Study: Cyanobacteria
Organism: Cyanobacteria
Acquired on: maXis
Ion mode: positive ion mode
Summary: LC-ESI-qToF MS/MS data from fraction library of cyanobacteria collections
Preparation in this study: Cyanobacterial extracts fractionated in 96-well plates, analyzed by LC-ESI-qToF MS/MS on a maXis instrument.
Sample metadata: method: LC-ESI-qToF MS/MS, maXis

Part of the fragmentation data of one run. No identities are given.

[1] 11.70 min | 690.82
top (>50%): 687.44
high (20-50%): 226.95; 686.44; 688.44; 690.79
mid (5-20%): 243.15; 243.17; 284.81; 430.91; 685.43

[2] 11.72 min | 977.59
top (>50%): 226.95
high (20-50%): 362.93; 631.26; 909.55; 910.56
mid (5-20%): 430.91; 632.25; 702.86; 770.84; 977.53

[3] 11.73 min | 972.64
top (>50%): 226.95; 362.93
high (20-50%): 430.92; 566.88; 631.25; 702.87; 838.84; 910.53
mid (5-20%): 904.60; 909.55

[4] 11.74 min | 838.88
top (>50%): 226.95; 836.61
high (20-50%): 158.96; 362.93; 430.91; 498.90; 566.89; 702.86
mid (5-20%): 146.98; 631.56

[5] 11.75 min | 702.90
top (>50%): 158.96; 226.95; 362.93; 430.91
high (20-50%): 498.90; 699.48
mid (5-20%): 432.92; 566.88; 634.88; 699.79

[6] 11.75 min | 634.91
top (>50%): 158.96; 226.95; 362.93; 430.91
high (20-50%): 498.90
mid (5-20%): 215.69; 364.92; 431.92; 482.54; 566.89

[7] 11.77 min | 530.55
top (>50%): 530.53
high (20-50%): 226.95
mid (5-20%): 136.12; 158.97; 172.42; 430.91; 447.33; 528.55; 530.38; 530.60

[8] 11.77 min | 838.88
top (>50%): 226.95; 702.86; 836.61
high (20-50%): 146.98; 158.96; 362.92; 430.92; 498.90; 566.89; 634.88

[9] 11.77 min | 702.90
top (>50%): 158.96; 226.95; 430.92
high (20-50%): 362.93; 498.91; 566.89
mid (5-20%): 294.94; 634.86; 698.99; 702.53

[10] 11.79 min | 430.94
top (>50%): 226.95
mid (5-20%): 158.96; 227.95
low (<5%): 48.11; 75.49; 90.98; 176.45; 180.68; 362.93; 429.20

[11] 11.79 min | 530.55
top (>50%): 530.53
high (20-50%): 226.95
mid (5-20%): 90.98; 117.65; 158.97; 314.31; 362.93; 397.24; 495.35; 530.32

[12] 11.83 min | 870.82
top (>50%): 226.95
high (20-50%): 158.96; 336.93; 362.92; 566.88; 870.59
mid (5-20%): 430.92; 533.25; 868.72; 870.72

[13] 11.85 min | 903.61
top (>50%): 226.95; 631.25
high (20-50%): 158.96; 362.92; 581.21; 613.23; 634.88; 903.56
mid (5-20%): 146.98; 587.25

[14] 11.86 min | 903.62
top (>50%): 226.95; 631.25
high (20-50%): 362.93; 498.90; 581.21; 702.87; 903.56
mid (5-20%): 537.23; 575.27; 770.85

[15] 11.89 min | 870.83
top (>50%): 226.95
high (20-50%): 430.91
mid (5-20%): 150.37; 158.96; 362.93; 498.90; 566.89; 634.87; 867.56; 867.72

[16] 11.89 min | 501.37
top (>50%): 226.95
high (20-50%): 158.96; 362.92; 501.34
mid (5-20%): 159.97; 227.95; 294.94; 301.16; 388.87; 499.33

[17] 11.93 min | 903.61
top (>50%): 226.95; 575.26; 631.25; 661.30; 903.56
high (20-50%): 158.97; 515.24; 576.27; 581.21; 662.31

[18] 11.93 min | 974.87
top (>50%): 226.95
high (20-50%): 362.93; 430.91; 498.91; 702.86
mid (5-20%): 581.21; 593.21; 770.85; 836.61; 838.83

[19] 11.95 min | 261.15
top (>50%): 261.13
mid (5-20%): 178.98; 188.99; 222.98; 228.12; 259.02; 259.11; 261.00

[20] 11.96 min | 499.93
top (>50%): 226.95
mid (5-20%): 158.96; 184.89; 227.95; 294.94; 362.93; 430.91; 496.57; 496.84; 497.57

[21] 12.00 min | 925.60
top (>50%): 922.01
high (20-50%): 226.95; 683.28; 923.01; 925.54
mid (5-20%): 158.96; 216.92; 539.24; 566.89; 597.25

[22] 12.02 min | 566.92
top (>50%): 226.95; 362.93; 430.91
high (20-50%): 158.96; 294.94; 566.62
mid (5-20%): 227.96; 363.93; 498.90; 564.58

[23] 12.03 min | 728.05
top (>50%): 685.44
high (20-50%): 686.44
mid (5-20%): 226.95; 657.36; 687.44; 725.59; 727.68; 728.01
low (<5%): 362.92; 725.68

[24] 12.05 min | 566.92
top (>50%): 226.95; 362.93; 430.92
high (20-50%): 158.96; 294.94; 566.62
mid (5-20%): 228.96; 363.92; 432.92; 510.57

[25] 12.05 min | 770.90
top (>50%): 226.95
high (20-50%): 566.89
mid (5-20%): 158.96; 294.94; 335.34; 362.93; 430.91; 498.90; 634.89; 768.77

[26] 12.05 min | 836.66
top (>50%): 226.95
high (20-50%): 158.96; 430.91; 566.89; 836.61
mid (5-20%): 146.98; 362.93; 631.57; 634.88; 702.86

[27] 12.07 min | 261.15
top (>50%): 261.13
mid (5-20%): 46.67; 90.34; 116.72; 152.08; 178.98; 190.98; 258.27; 259.14; 259.62

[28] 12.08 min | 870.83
top (>50%): 226.95
high (20-50%): 158.97; 294.94; 430.91; 566.89
mid (5-20%): 195.73; 227.95; 498.90; 554.86; 813.57

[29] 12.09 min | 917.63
top (>50%): 551.26; 552.27; 917.58
high (20-50%): 226.95; 294.93; 362.93; 371.16; 389.32; 561.26; 639.28

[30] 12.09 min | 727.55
top (>50%): 685.44; 686.44
high (20-50%): 687.44
mid (5-20%): 158.96; 430.92; 723.58; 727.45; 727.50
low (<5%): 226.95; 727.18

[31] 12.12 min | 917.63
top (>50%): 917.57
high (20-50%): 226.95; 447.91; 551.26; 552.27; 566.88; 579.25; 591.26; 639.28
mid (5-20%): 537.22

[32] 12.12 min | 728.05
top (>50%): 685.44; 686.44
high (20-50%): 728.01
mid (5-20%): 226.95; 430.91; 524.83; 657.36; 684.36; 687.44; 727.66

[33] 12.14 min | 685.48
top (>50%): 685.44
mid (5-20%): 683.43
low (<5%): 158.96; 200.96; 362.92; 391.30; 683.58; 683.64; 685.57; 685.70

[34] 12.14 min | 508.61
top (>50%): 508.58
mid (5-20%): 226.95; 371.16
low (<5%): 228.24; 230.11; 268.31; 464.51; 506.52; 506.57; 508.39

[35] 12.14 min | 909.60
top (>50%): 226.95; 537.23; 909.55
high (20-50%): 158.96; 362.93; 430.91; 498.91; 581.21; 631.25; 632.25

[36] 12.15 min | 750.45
top (>50%): 709.38
high (20-50%): 710.38; 711.38
mid (5-20%): 226.95; 685.43; 712.38; 713.37; 746.84; 747.85; 750.50

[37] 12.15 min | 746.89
top (>50%): 709.38
high (20-50%): 710.38; 744.82; 746.84
mid (5-20%): 200.96; 226.95; 243.17; 726.54; 743.62; 744.72

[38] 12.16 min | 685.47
top (>50%): 685.43
mid (5-20%): 226.95; 362.93; 683.43
low (<5%): 120.09; 439.22; 447.04; 634.88; 682.96; 685.58

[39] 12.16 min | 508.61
top (>50%): 508.58
mid (5-20%): 226.95; 284.30; 508.30
low (<5%): 242.28; 256.27; 273.19; 280.89; 371.16; 474.29

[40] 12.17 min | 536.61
top (>50%): 536.58
mid (5-20%): 284.30; 285.29; 318.81; 386.86; 429.33; 480.50; 534.56; 534.83; 536.78

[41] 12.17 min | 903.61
top (>50%): 226.95
high (20-50%): 362.92; 591.26; 634.88; 901.54; 903.56
mid (5-20%): 515.25; 566.88; 702.86; 770.84

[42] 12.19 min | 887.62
top (>50%): 887.57
high (20-50%): 549.25; 591.26; 592.26; 609.27
mid (5-20%): 226.95; 362.92; 550.25; 593.27; 610.27

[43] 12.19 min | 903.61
top (>50%): 226.95; 901.54; 903.56
high (20-50%): 158.96; 362.93; 592.26; 661.30; 770.85; 838.84
mid (5-20%): 634.88

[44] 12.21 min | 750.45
top (>50%): 709.38; 711.38
high (20-50%): 710.39; 712.38
low (<5%): 693.35; 694.36; 713.38; 746.85; 747.85; 750.41

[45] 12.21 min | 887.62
top (>50%): 591.26; 609.27; 887.57
high (20-50%): 549.25; 559.23; 608.26
mid (5-20%): 226.95; 531.24; 593.27; 610.28

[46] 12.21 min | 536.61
top (>50%): 536.58
mid (5-20%): 284.30; 285.30; 536.45
low (<5%): 237.13; 285.33; 286.30; 304.86; 307.82; 378.79

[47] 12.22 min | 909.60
top (>50%): 226.95; 909.55
high (20-50%): 362.93; 537.22; 556.24; 581.22; 631.25; 632.26
mid (5-20%): 294.94; 770.85

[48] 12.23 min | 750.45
top (>50%): 709.38; 711.38
high (20-50%): 710.38
mid (5-20%): 712.38
low (<5%): 226.95; 693.35; 694.35; 695.35; 713.38; 746.85

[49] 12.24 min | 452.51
top (>50%): 452.48
mid (5-20%): 75.46; 190.98; 215.91; 226.96; 228.23; 385.26; 437.05; 450.19; 450.85

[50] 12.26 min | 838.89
top (>50%): 226.95
high (20-50%): 158.97; 362.92; 430.92; 566.88; 702.86; 836.61
mid (5-20%): 498.90; 634.88; 838.62

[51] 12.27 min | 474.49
top (>50%): 474.46
mid (5-20%): 136.17; 191.03; 195.10; 226.96; 227.18; 472.33; 472.48; 474.79; 474.82

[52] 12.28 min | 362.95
top (>50%): 158.96; 226.95
mid (5-20%): 54.48; 69.31; 84.52; 159.98; 259.03; 290.22; 363.19; 363.24

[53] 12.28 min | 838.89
top (>50%): 226.95
high (20-50%): 146.98; 158.97; 430.91; 566.89; 702.87; 836.61
mid (5-20%): 362.93; 498.90; 653.54

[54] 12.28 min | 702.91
top (>50%): 158.96; 226.95; 430.91
high (20-50%): 345.16; 362.93; 401.23; 566.88
mid (5-20%): 294.94; 431.92; 498.90

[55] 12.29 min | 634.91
top (>50%): 226.95; 362.93; 430.92
high (20-50%): 158.96
mid (5-20%): 86.76; 364.93; 482.54; 483.53; 498.90; 537.58

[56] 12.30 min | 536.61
top (>50%): 536.57
mid (5-20%): 144.68; 173.17; 226.95; 284.30; 352.73; 401.94; 533.55; 534.56
low (<5%): 355.07

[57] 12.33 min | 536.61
top (>50%): 536.57
mid (5-20%): 75.34; 265.97; 273.20; 284.30; 346.43; 347.15; 430.91; 533.55; 534.36

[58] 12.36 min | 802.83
top (>50%): 226.95; 430.92
high (20-50%): 158.96; 362.93
mid (5-20%): 200.95; 294.93; 378.91; 415.27; 709.38; 799.66

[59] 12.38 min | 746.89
top (>50%): 709.38
high (20-50%): 710.38
mid (5-20%): 693.35; 711.38; 746.84
low (<5%): 226.95; 694.36; 709.49; 710.13; 744.83

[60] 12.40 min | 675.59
top (>50%): 675.55
high (20-50%): 226.95; 663.46
mid (5-20%): 84.23; 371.17; 634.87; 663.56; 673.60; 675.28; 675.45

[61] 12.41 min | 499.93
top (>50%): 226.95
high (20-50%): 158.96; 362.92
mid (5-20%): 117.84; 227.95; 277.67; 298.92; 317.88; 430.92; 496.57

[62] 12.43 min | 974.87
top (>50%): 226.95
high (20-50%): 362.93; 430.91; 702.87
mid (5-20%): 294.94; 498.90; 703.88; 770.86; 836.60; 838.83

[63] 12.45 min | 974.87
top (>50%): 226.95; 294.94; 362.93
high (20-50%): 158.97; 430.91; 566.88; 634.87; 702.86; 770.85; 838.84

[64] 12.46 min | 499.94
top (>50%): 226.95
high (20-50%): 362.93
mid (5-20%): 158.96; 159.96; 184.89; 197.08; 294.94; 430.91; 496.57; 497.57

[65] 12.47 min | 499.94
top (>50%): 226.95
high (20-50%): 158.96; 362.93
mid (5-20%): 90.98; 294.94; 430.91; 496.57
low (<5%): 148.75; 162.64; 497.29

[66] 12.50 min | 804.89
top (>50%): 226.95
high (20-50%): 158.96; 184.08; 362.93; 430.91; 498.90; 566.89
mid (5-20%): 634.86; 751.52; 752.52
